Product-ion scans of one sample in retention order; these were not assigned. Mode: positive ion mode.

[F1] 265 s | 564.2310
1) 108.0428[8]
2) 129.0677[7]
3) 146.0940[7]
4) 156.0090[100]
5) 202.1561[12]
6) 241.0973[18]
7) 245.1613[26]
8) 261.1551[6]
9) 392.1934[21]
10) 408.1899[10]

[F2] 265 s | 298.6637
1) 91.0528[21]
2) 98.0047[28]
3) 117.0681[21]
4) 120.0790[18]
5) 129.0679[10]
6) 138.0353[100]
7) 155.0254[10]
8) 195.0555[11]
9) 250.1560[79]
10) 251.1591[13]

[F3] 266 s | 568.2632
1) 108.0432[9]
2) 120.0794[6]
3) 129.0682[7]
4) 156.0094[100]
5) 157.0128[10]
6) 202.1565[13]
7) 241.0976[19]
8) 245.1617[28]
9) 261.1552[6]
10) 392.1956[21]

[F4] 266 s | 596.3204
1) 155.0259[57]
2) 156.0088[38]
3) 187.0881[43]
4) 213.0672[48]
5) 250.1569[41]
6) 268.1682[32]
7) 284.1384[100]
8) 285.1924[66]
9) 312.1339[27]
10) 410.2383[24]

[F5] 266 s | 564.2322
1) 108.0436[7]
2) 113.0581[6]
3) 129.0680[10]
4) 156.0092[100]
5) 157.0130[5]
6) 202.1566[11]
7) 241.0968[15]
8) 245.1618[22]
9) 392.1952[18]
10) 408.1894[11]

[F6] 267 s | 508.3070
1) 89.0583[13]
2) 93.0693[9]
3) 121.0633[100]
4) 122.0669[9]
5) 133.0847[23]
6) 147.0795[10]
7) 165.0886[49]
8) 209.1151[14]
9) 505.2726[37]
10) 506.2786[22]

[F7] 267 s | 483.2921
1) 120.0791[41]
2) 250.1562[100]
3) 251.1607[24]
4) 292.1661[18]
5) 380.3250[15]
6) 382.3310[14]
7) 398.3401[7]
8) 400.3480[8]
9) 408.2567[8]
10) 480.2997[8]

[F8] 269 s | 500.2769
1) 250.1572[4]
2) 345.1410[4]
3) 380.3278[92]
4) 381.2749[3]
5) 381.3320[26]
6) 382.3396[4]
7) 385.1736[3]
8) 394.1750[3]
9) 500.2774[100]

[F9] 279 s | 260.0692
1) 109.0448[100]
2) 110.0477[5]
3) 205.0290[8]
4) 208.0029[4]
5) 223.0361[7]
6) 226.0143[5]
7) 229.0518[3]
8) 230.0229[9]
9) 241.0504[11]
10) 248.0330[15]

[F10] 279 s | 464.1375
1) 109.0448[16]
2) 190.0583[13]
3) 230.0544[14]
4) 258.0488[100]
5) 259.0517[7]
6) 273.0598[22]
7) 301.0543[13]
8) 342.0811[20]
9) 383.1130[49]
10) 410.1037[8]

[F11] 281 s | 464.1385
1) 109.0447[15]
2) 190.0591[13]
3) 230.0540[14]
4) 258.0490[100]
5) 259.0515[7]
6) 273.0598[21]
7) 301.0552[12]
8) 342.0817[20]
9) 383.1131[48]
10) 410.1056[8]

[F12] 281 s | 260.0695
1) 83.0286[3]
2) 109.0453[100]
3) 110.0469[5]
4) 205.0300[10]
5) 208.0031[3]
6) 223.0385[10]
7) 230.0227[9]
8) 241.0500[10]
9) 244.0217[3]
10) 248.0352[22]

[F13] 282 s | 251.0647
1) 109.0448[100]
2) 110.0508[5]
3) 138.0241[4]
4) 205.0262[7]
5) 223.0370[13]
6) 230.0265[11]
7) 241.0511[7]
8) 244.0262[5]
9) 248.0337[25]

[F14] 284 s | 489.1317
1) 87.9762[17]
2) 172.0102[100]
3) 215.0428[27]
4) 322.0593[25]
5) 340.1100[19]
6) 361.1791[24]
7) 362.0909[18]
8) 486.2652[36]
9) 487.2635[23]
10) 489.1315[19]

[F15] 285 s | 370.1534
1) 98.0059[100]
2) 120.0816[12]
3) 126.0372[15]
4) 154.0323[69]
5) 155.0347[11]
6) 197.0374[23]
7) 215.0488[35]
8) 250.1597[79]
9) 251.1642[22]
10) 268.1729[34]

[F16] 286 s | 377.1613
1) 98.0065[100]
2) 107.0489[15]
3) 138.0374[24]
4) 155.0282[52]
5) 156.0478[20]
6) 169.0799[12]
7) 187.0915[16]
8) 213.0687[17]
9) 266.1548[26]
10) 284.1443[12]

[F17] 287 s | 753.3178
1) 155.0286[38]
2) 156.0482[12]
3) 169.0817[18]
4) 187.0900[44]
5) 213.0693[37]
6) 266.1345[17]
7) 284.1443[100]
8) 312.1407[42]
9) 426.1901[12]
10) 442.1819[25]

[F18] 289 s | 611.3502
1) 150.0926[33]
2) 156.0137[12]
3) 166.0884[10]
4) 168.1028[100]
5) 169.1069[12]
6) 172.0791[22]
7) 213.1057[12]
8) 275.1771[49]
9) 293.1887[66]
10) 294.1911[10]

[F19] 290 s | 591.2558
1) 69.0352[18]
2) 113.0608[43]
3) 120.0811[8]
4) 199.0187[100]
5) 220.1705[10]
6) 263.1765[9]
7) 284.1109[38]
8) 435.2095[75]
9) 436.2115[20]
10) 588.2995[9]

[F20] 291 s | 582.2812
1) 98.0067[39]
2) 169.0807[30]
3) 250.1613[100]
4) 251.1649[18]
5) 268.1714[30]
6) 311.1780[29]
7) 347.1607[24]
8) 365.1718[26]
9) 382.1975[20]
10) 426.1881[50]

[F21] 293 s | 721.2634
1) 69.0350[9]
2) 113.0606[21]
3) 133.0865[10]
4) 265.0658[38]
5) 329.0290[45]
6) 347.0380[8]
7) 414.1183[28]
8) 565.2196[100]
9) 566.2228[31]
10) 567.2192[13]

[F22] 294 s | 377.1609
1) 98.0065[100]
2) 117.0714[8]
3) 154.0326[23]
4) 155.0281[60]
5) 172.0430[25]
6) 203.0849[32]
7) 229.0659[47]
8) 250.1618[37]
9) 268.1698[13]
10) 300.1395[15]

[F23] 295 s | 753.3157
1) 155.0281[16]
2) 172.0429[8]
3) 203.0854[45]
4) 229.0649[43]
5) 300.1390[100]
6) 301.1421[17]
7) 328.1343[49]
8) 329.1359[8]
9) 426.1864[27]
10) 427.1907[7]

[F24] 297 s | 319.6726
1) 98.0064[17]
2) 117.0683[14]
3) 129.0695[16]
4) 138.0366[84]
5) 155.0279[12]
6) 156.0469[10]
7) 169.0782[18]
8) 195.0580[14]
9) 250.1586[100]
10) 251.1618[16]

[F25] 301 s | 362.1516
1) 98.0051[75]
2) 117.0671[17]
3) 120.0798[18]
4) 138.0361[60]
5) 181.0419[36]
6) 199.0510[21]
7) 250.1566[100]
8) 251.1613[14]
9) 268.1681[22]
10) 285.1919[13]

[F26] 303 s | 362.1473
1) 91.0527[10]
2) 98.0042[100]
3) 117.0675[16]
4) 120.0785[15]
5) 138.0342[63]
6) 181.0395[34]
7) 199.0499[15]
8) 250.1543[94]
9) 251.1576[19]
10) 268.1644[22]

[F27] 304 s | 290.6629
1) 91.0524[12]
2) 117.0671[15]
3) 120.0777[11]
4) 138.0335[8]
5) 140.0495[100]
6) 141.0525[8]
7) 171.0911[9]
8) 197.0696[13]
9) 250.1532[57]
10) 251.1565[10]

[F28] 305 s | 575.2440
1) 140.0499[13]
2) 195.0541[14]
3) 197.0702[23]
4) 250.1531[16]
5) 266.0918[23]
6) 268.1437[22]
7) 308.1385[21]
8) 438.1981[13]
9) 456.2086[100]
10) 457.2121[33]

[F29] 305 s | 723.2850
1) 169.0754[33]
2) 181.0391[43]
3) 199.0481[73]
4) 250.1531[75]
5) 270.1201[43]
6) 298.1150[30]
7) 426.1745[100]
8) 427.1797[27]
9) 481.2542[39]
10) 525.2411[28]

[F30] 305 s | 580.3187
1) 140.0493[42]
2) 171.0911[49]
3) 197.0698[94]
4) 198.0726[12]
5) 250.1536[44]
6) 268.1423[100]
7) 269.1455[18]
8) 285.1897[38]
9) 296.1357[28]
10) 410.2352[19]

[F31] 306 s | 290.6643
1) 91.0526[13]
2) 117.0676[14]
3) 120.0782[12]
4) 129.0671[7]
5) 140.0500[100]
6) 141.0529[9]
7) 171.0914[8]
8) 197.0701[12]
9) 250.1542[45]
10) 251.1576[8]

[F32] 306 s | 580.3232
1) 133.0831[18]
2) 140.0500[42]
3) 171.0917[53]
4) 197.0705[100]
5) 250.1549[43]
6) 268.1436[92]
7) 269.1459[16]
8) 285.1905[34]
9) 296.1368[31]
10) 410.2369[16]

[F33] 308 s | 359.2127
1) 98.0041[18]
2) 120.0830[6]
3) 138.0350[7]
4) 140.0528[9]
5) 181.0389[4]
6) 183.0558[5]
7) 250.1547[13]
8) 268.1669[4]
9) 359.2124[100]

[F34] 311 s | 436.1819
1) 92.0477[7]
2) 108.0418[15]
3) 120.0780[8]
4) 129.0671[6]
5) 146.0933[5]
6) 156.0078[100]
7) 157.0108[8]
8) 202.1541[7]
9) 241.0949[10]
10) 392.1917[6]

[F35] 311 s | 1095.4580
1) 69.0328[3]
2) 113.0572[24]
3) 156.0077[4]
4) 241.0956[6]
5) 392.1928[100]
6) 393.1958[24]
7) 394.1922[7]
8) 436.1814[9]
9) 548.2319[4]

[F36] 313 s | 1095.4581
1) 69.0327[3]
2) 113.0573[24]
3) 156.0086[4]
4) 241.0956[7]
5) 392.1930[100]
6) 393.1960[24]
7) 394.1930[6]
8) 436.1816[9]
9) 548.2324[5]

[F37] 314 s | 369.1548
1) 98.0043[49]
2) 126.0359[9]
3) 132.0093[7]
4) 156.0446[100]
5) 157.0473[9]
6) 187.0860[15]
7) 213.0653[37]
8) 250.1544[23]
9) 268.1638[6]
10) 284.1378[11]

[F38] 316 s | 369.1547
1) 98.0038[46]
2) 126.0339[11]
3) 156.0446[100]
4) 157.0495[7]
5) 187.0855[15]
6) 213.0651[26]
7) 250.1537[19]
8) 251.1571[6]
9) 268.1648[7]
10) 284.1394[8]

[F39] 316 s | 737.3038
1) 133.0859[10]
2) 156.0448[39]
3) 177.1074[10]
4) 187.0856[73]
5) 213.0651[68]
6) 284.1378[100]
7) 285.1400[18]
8) 312.1310[48]
9) 313.1344[14]
10) 426.1760[14]

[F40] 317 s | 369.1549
1) 98.0041[100]
2) 138.0343[23]
3) 155.0242[70]
4) 156.0443[22]
5) 169.0759[13]
6) 187.0862[20]
7) 213.0650[23]
8) 250.1540[44]
9) 268.1639[13]
10) 284.1371[18]

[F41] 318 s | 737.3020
1) 155.0244[25]
2) 169.0757[9]
3) 187.0863[34]
4) 213.0651[33]
5) 266.1275[14]
6) 284.1376[100]
7) 285.1401[16]
8) 312.1318[49]
9) 313.1339[9]
10) 426.1768[25]

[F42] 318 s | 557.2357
1) 250.0967[23]
2) 276.1133[17]
3) 292.1436[37]
4) 293.1458[10]
5) 380.1597[37]
6) 381.1634[10]
7) 422.2047[100]
8) 423.2070[27]
9) 448.1830[42]
10) 449.1866[11]

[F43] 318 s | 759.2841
1) 573.2053[22]
2) 574.2080[7]
3) 575.2065[2]
4) 586.2385[3]
5) 701.2435[44]
6) 702.2468[19]
7) 703.2470[8]
8) 704.2485[2]
9) 759.2844[100]

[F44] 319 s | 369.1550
1) 98.0041[100]
2) 138.0345[19]
3) 155.0243[58]
4) 156.0444[17]
5) 169.0761[11]
6) 187.0866[15]
7) 213.0650[16]
8) 250.1544[33]
9) 268.1650[9]
10) 284.1376[10]

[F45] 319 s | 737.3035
1) 155.0244[31]
2) 169.0762[11]
3) 187.0865[38]
4) 213.0655[39]
5) 266.1278[14]
6) 284.1379[100]
7) 285.1404[16]
8) 312.1322[40]
9) 313.1348[8]
10) 426.1776[23]

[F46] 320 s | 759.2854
1) 529.2184[2]
2) 573.2049[24]
3) 574.2073[7]
4) 575.2076[2]
5) 586.2380[3]
6) 701.2436[45]
7) 702.2478[19]
8) 703.2449[7]
9) 704.2493[2]
10) 759.2850[100]

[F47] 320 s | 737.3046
1) 98.0044[7]
2) 155.0247[35]
3) 169.0761[10]
4) 187.0866[38]
5) 213.0656[40]
6) 266.1280[15]
7) 284.1379[100]
8) 285.1408[15]
9) 312.1327[39]
10) 426.1769[23]

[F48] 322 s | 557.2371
1) 266.0940[35]
2) 292.1083[15]
3) 308.1404[27]
4) 334.1192[11]
5) 396.1544[42]
6) 397.1585[12]
7) 438.2014[100]
8) 439.2043[38]
9) 464.1812[61]
10) 465.1862[18]

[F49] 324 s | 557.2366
1) 266.0930[33]
2) 292.1093[24]
3) 308.1397[38]
4) 334.1156[11]
5) 396.1543[40]
6) 397.1585[11]
7) 438.2012[100]
8) 439.2040[29]
9) 464.1797[63]
10) 465.1819[20]

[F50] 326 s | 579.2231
1) 103.0374[10]
2) 133.0826[10]
3) 144.0757[8]
4) 175.1083[9]
5) 186.0192[15]
6) 191.1026[10]
7) 237.1914[14]
8) 263.1748[9]
9) 422.2047[14]
10) 579.2178[100]

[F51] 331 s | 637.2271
1) 69.0332[41]
2) 113.0572[62]
3) 181.0388[23]
4) 197.0343[39]
5) 202.1559[12]
6) 230.9854[27]
7) 245.0008[72]
8) 481.1851[100]
9) 482.1910[29]
10) 483.1821[12]

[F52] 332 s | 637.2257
1) 69.0329[74]
2) 113.0570[100]
3) 120.0786[16]
4) 181.0394[45]
5) 197.0342[58]
6) 202.1558[17]
7) 230.9842[27]
8) 245.0009[77]
9) 481.1860[98]
10) 482.1883[24]

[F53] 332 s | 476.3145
1) 89.0586[26]
2) 121.0618[50]
3) 133.0833[48]
4) 147.0778[37]
5) 165.0891[33]
6) 177.1232[100]
7) 221.1493[67]
8) 222.1526[21]
9) 413.2286[15]
10) 431.2334[17]

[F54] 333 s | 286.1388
1) 115.0510[18]
2) 135.0414[29]
3) 143.0476[17]
4) 151.0969[6]
5) 159.0389[6]
6) 171.0406[23]
7) 173.0570[9]
8) 201.0511[100]
9) 202.0541[14]
10) 286.1368[11]

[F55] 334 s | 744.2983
1) 69.0328[17]
2) 113.0575[37]
3) 288.1123[38]
4) 352.0727[24]
5) 353.0731[9]
6) 437.1595[18]
7) 571.2264[9]
8) 588.2577[100]
9) 589.2631[34]
10) 590.2567[13]

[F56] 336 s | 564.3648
1) 89.0580[60]
2) 121.0623[61]
3) 133.0842[100]
4) 165.0887[36]
5) 170.0235[33]
6) 177.1243[75]
7) 221.1491[99]
8) 265.1753[27]
9) 406.2068[32]
10) 437.2512[38]

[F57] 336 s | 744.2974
1) 69.0325[17]
2) 113.0580[36]
3) 271.0872[6]
4) 288.1102[51]
5) 352.0729[37]
6) 437.1603[17]
7) 571.2370[10]
8) 588.2604[100]
9) 589.2605[32]
10) 590.2577[11]

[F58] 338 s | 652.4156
1) 89.0587[72]
2) 102.0663[19]
3) 133.0833[100]
4) 147.0792[18]
5) 165.0878[28]
6) 177.1187[73]
7) 221.1487[82]
8) 265.1690[26]
9) 413.2610[25]
10) 635.3929[21]

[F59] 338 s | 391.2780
1) 145.0983[66]
2) 149.1293[25]
3) 199.1445[27]
4) 201.1603[20]
5) 213.1596[18]
6) 215.1756[22]
7) 309.2522[100]
8) 310.2554[23]
9) 337.2470[20]
10) 355.2570[48]

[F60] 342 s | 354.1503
1) 91.0518[14]
2) 98.0042[70]
3) 140.0502[100]
4) 145.0977[21]
5) 183.0551[25]
6) 250.1557[75]
7) 251.1571[16]
8) 268.1631[18]
9) 309.2527[15]
10) 311.1190[16]

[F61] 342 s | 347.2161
1) 136.9186[100]
2) 154.9292[74]
3) 159.1132[7]
4) 165.0879[39]
5) 172.9391[35]
6) 190.9521[12]
7) 191.1029[7]
8) 203.1024[21]
9) 217.1208[8]
10) 311.1942[7]

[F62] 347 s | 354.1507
1) 98.0042[47]
2) 117.0680[8]
3) 120.0786[8]
4) 126.0350[100]
5) 127.0374[8]
6) 128.0316[5]
7) 157.0768[25]
8) 183.0553[35]
9) 250.1552[21]
10) 254.1271[8]

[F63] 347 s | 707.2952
1) 126.0352[29]
2) 157.0768[54]
3) 183.0559[71]
4) 184.0586[5]
5) 250.1557[5]
6) 254.1280[100]
7) 255.1312[14]
8) 282.1227[36]
9) 283.1264[6]
10) 426.1781[9]

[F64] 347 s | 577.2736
1) 89.0583[3]
2) 133.0834[4]
3) 142.9363[24]
4) 308.1391[4]
5) 311.1217[100]
6) 312.1254[15]
7) 313.1202[5]

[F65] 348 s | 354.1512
1) 70.9941[5]
2) 91.0528[5]
3) 98.0045[55]
4) 117.0682[9]
5) 126.0350[100]
6) 127.0383[6]
7) 157.0770[24]
8) 183.0560[36]
9) 250.1548[23]
10) 254.1288[6]

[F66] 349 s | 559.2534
1) 250.0995[26]
2) 276.1145[11]
3) 292.1465[28]
4) 293.1490[7]
5) 362.1501[8]
6) 380.1622[16]
7) 422.2072[16]
8) 440.2172[100]
9) 441.2198[32]
10) 466.1967[13]

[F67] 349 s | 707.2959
1) 126.0356[27]
2) 157.0764[68]
3) 183.0561[84]
4) 254.1284[100]
5) 255.1308[14]
6) 256.1266[7]
7) 268.1433[11]
8) 282.1230[34]
9) 283.1261[8]
10) 426.1789[11]

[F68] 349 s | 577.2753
1) 142.9364[23]
2) 311.1218[100]
3) 312.1250[14]
4) 313.1208[7]
5) 329.1325[7]

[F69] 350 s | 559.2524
1) 250.0993[37]
2) 276.1133[13]
3) 292.1450[32]
4) 293.1486[8]
5) 362.1493[8]
6) 380.1595[17]
7) 422.2069[18]
8) 440.2173[100]
9) 441.2210[33]
10) 466.1959[15]

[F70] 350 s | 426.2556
1) 136.9193[100]
2) 154.9295[84]
3) 172.9400[44]
4) 190.9500[36]
5) 285.2376[38]
6) 305.1043[49]
7) 323.1146[47]
8) 341.1261[100]
9) 359.1357[31]
10) 377.1496[9]

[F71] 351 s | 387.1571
1) 136.9193[100]
2) 154.9290[75]
3) 156.9265[6]
4) 172.9403[48]
5) 190.9493[23]
6) 261.1680[7]
7) 305.1033[29]
8) 323.1158[25]
9) 341.1245[36]
10) 359.1350[11]

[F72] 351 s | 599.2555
1) 133.0825[3]
2) 142.9364[18]
3) 311.1213[100]
4) 312.1252[21]
5) 313.1220[16]
6) 329.1293[3]
7) 599.2537[8]

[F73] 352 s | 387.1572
1) 136.9195[100]
2) 138.9136[5]
3) 154.9291[90]
4) 172.9395[47]
5) 190.9502[23]
6) 192.8743[6]
7) 305.1035[22]
8) 323.1150[27]
9) 341.1237[35]
10) 359.1362[12]

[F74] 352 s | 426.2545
1) 136.9187[100]
2) 154.9290[72]
3) 172.9399[50]
4) 190.9510[26]
5) 285.2385[11]
6) 305.1042[46]
7) 323.1152[50]
8) 341.1252[82]
9) 342.1294[10]
10) 359.1355[29]

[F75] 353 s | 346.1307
1) 136.9195[100]
2) 138.9140[6]
3) 154.9299[56]
4) 172.9399[29]
5) 190.9500[23]
6) 243.1591[4]
7) 305.1005[4]
8) 323.1107[4]
9) 341.1324[5]

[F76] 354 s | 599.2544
1) 142.9360[19]
2) 311.1213[100]
3) 312.1246[18]
4) 313.1206[12]
5) 329.1312[4]
6) 599.2566[10]

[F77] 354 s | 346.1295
1) 136.9191[100]
2) 138.9158[4]
3) 154.9296[61]
4) 172.9405[23]
5) 190.9489[17]
6) 261.1705[3]
7) 305.1057[5]
8) 341.1246[7]

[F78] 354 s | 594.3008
1) 142.9360[15]
2) 311.1217[100]
3) 312.1222[14]
4) 313.1223[5]
5) 329.1318[5]
6) 544.3126[11]
7) 544.8146[3]
8) 545.3167[3]

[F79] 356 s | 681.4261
1) 293.2147[16]
2) 357.2710[4]
3) 415.2752[100]
4) 416.2786[28]
5) 417.2806[4]
6) 433.2855[12]

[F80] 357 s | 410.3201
1) 135.1144[12]
2) 147.1139[12]
3) 161.1296[15]
4) 175.1444[14]
5) 215.1742[15]
6) 247.1659[13]
7) 337.2455[16]
8) 355.2577[33]
9) 357.2730[100]
10) 358.2751[25]

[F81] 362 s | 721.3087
1) 140.0499[26]
2) 171.0918[47]
3) 197.0705[62]
4) 198.0730[6]
5) 268.1431[100]
6) 269.1456[17]
7) 270.1401[5]
8) 296.1373[44]
9) 297.1402[8]
10) 426.1770[13]

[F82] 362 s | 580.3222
1) 140.0509[39]
2) 171.0916[46]
3) 197.0706[83]
4) 250.1541[35]
5) 268.1435[100]
6) 269.1454[17]
7) 285.1904[31]
8) 296.1377[27]
9) 311.1214[42]
10) 410.2408[13]

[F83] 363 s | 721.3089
1) 140.0501[32]
2) 171.0918[52]
3) 172.0945[5]
4) 197.0707[72]
5) 198.0733[8]
6) 268.1431[100]
7) 269.1459[17]
8) 296.1375[38]
9) 297.1405[7]
10) 426.1775[12]

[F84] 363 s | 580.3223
1) 140.0504[53]
2) 171.0916[53]
3) 197.0705[99]
4) 250.1548[41]
5) 268.1435[100]
6) 269.1467[14]
7) 285.1913[43]
8) 296.1375[33]
9) 311.1219[31]
10) 410.2360[21]

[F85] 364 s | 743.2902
1) 529.2156[2]
2) 573.2052[40]
3) 574.2087[12]
4) 575.2087[4]
5) 741.2729[3]
6) 743.2896[100]

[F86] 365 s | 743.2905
1) 529.2165[3]
2) 573.2061[37]
3) 574.2079[13]
4) 575.2075[4]
5) 741.2752[5]
6) 743.2900[100]

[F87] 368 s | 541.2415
1) 250.0983[35]
2) 276.1130[24]
3) 292.1446[37]
4) 380.1596[39]
5) 381.1640[13]
6) 422.2062[100]
7) 423.2091[29]
8) 448.1846[50]
9) 449.1875[18]
10) 538.3348[31]

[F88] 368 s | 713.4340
1) 133.0840[1]
2) 177.1088[1]
3) 713.4343[100]

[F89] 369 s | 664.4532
1) 87.0437[10]
2) 89.0585[42]
3) 131.0676[12]
4) 133.0837[100]
5) 134.0866[7]
6) 175.0933[16]
7) 177.1085[50]
8) 221.1339[13]
9) 265.1591[7]
10) 664.4514[6]

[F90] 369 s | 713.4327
1) 89.0580[1]
2) 133.0837[1]
3) 713.4326[100]

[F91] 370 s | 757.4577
1) 89.0583[1]
2) 133.0832[1]
3) 177.1071[1]
4) 757.4578[100]

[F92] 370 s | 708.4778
1) 87.0429[11]
2) 89.0581[40]
3) 131.0675[10]
4) 133.0829[100]
5) 175.0928[17]
6) 177.1084[53]
7) 221.1342[10]
8) 566.3231[14]
9) 566.8272[8]
10) 708.4764[11]

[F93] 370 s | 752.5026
1) 87.0426[13]
2) 89.0583[40]
3) 131.0672[14]
4) 133.0829[100]
5) 134.0867[8]
6) 175.0925[17]
7) 177.1086[50]
8) 221.1340[13]
9) 610.3515[9]
10) 752.5018[16]

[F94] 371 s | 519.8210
1) 89.0581[68]
2) 133.0830[100]
3) 147.0770[40]
4) 177.1082[44]
5) 191.1027[20]
6) 349.1773[22]
7) 393.2015[27]
8) 437.2272[32]
9) 481.2535[41]
10) 495.2468[20]

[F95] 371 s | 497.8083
1) 89.0579[80]
2) 133.0831[100]
3) 147.0770[50]
4) 177.1084[39]
5) 191.1018[29]
6) 349.1767[31]
7) 393.2021[32]
8) 437.2277[43]
9) 481.2520[42]
10) 495.2479[30]

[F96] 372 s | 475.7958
1) 89.0580[96]
2) 133.0830[100]
3) 147.0774[73]
4) 177.1078[43]
5) 191.1020[36]
6) 305.1507[32]
7) 349.1762[33]
8) 393.2028[44]
9) 437.2269[60]
10) 451.2215[24]

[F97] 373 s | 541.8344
1) 89.0579[64]
2) 133.0831[100]
3) 144.0739[21]
4) 147.0774[23]
5) 177.1086[48]
6) 393.2023[25]
7) 437.2268[26]
8) 481.2540[35]
9) 525.2792[37]
10) 539.2732[23]

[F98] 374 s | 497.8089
1) 89.0582[74]
2) 133.0829[100]
3) 147.0773[45]
4) 177.1081[41]
5) 191.1023[24]
6) 349.1763[30]
7) 393.2020[30]
8) 437.2281[46]
9) 481.2537[52]
10) 495.2486[33]

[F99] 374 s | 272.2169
1) 67.0546[4]
2) 71.0850[3]
3) 81.0685[8]
4) 85.0998[7]
5) 90.0532[100]
6) 95.0838[20]
7) 109.0986[14]
8) 183.1704[4]

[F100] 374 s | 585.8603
1) 89.0583[56]
2) 133.0832[100]
3) 144.0738[27]
4) 166.0868[22]
5) 177.1087[57]
6) 316.1797[46]
7) 437.2286[24]
8) 481.2538[25]
9) 525.2790[30]
10) 569.3046[32]

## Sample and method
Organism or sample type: Homo sapiens
Mass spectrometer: maXis
Study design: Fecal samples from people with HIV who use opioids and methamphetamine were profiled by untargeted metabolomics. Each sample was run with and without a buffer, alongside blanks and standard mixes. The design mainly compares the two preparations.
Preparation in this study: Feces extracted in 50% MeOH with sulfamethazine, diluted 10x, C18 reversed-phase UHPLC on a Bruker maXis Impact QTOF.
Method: C18 RP-UHPLC, Bruker maXis Impact
Clinical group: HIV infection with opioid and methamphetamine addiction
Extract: 50% methanol
Material: feces
Treatment: with buffer
Dataset: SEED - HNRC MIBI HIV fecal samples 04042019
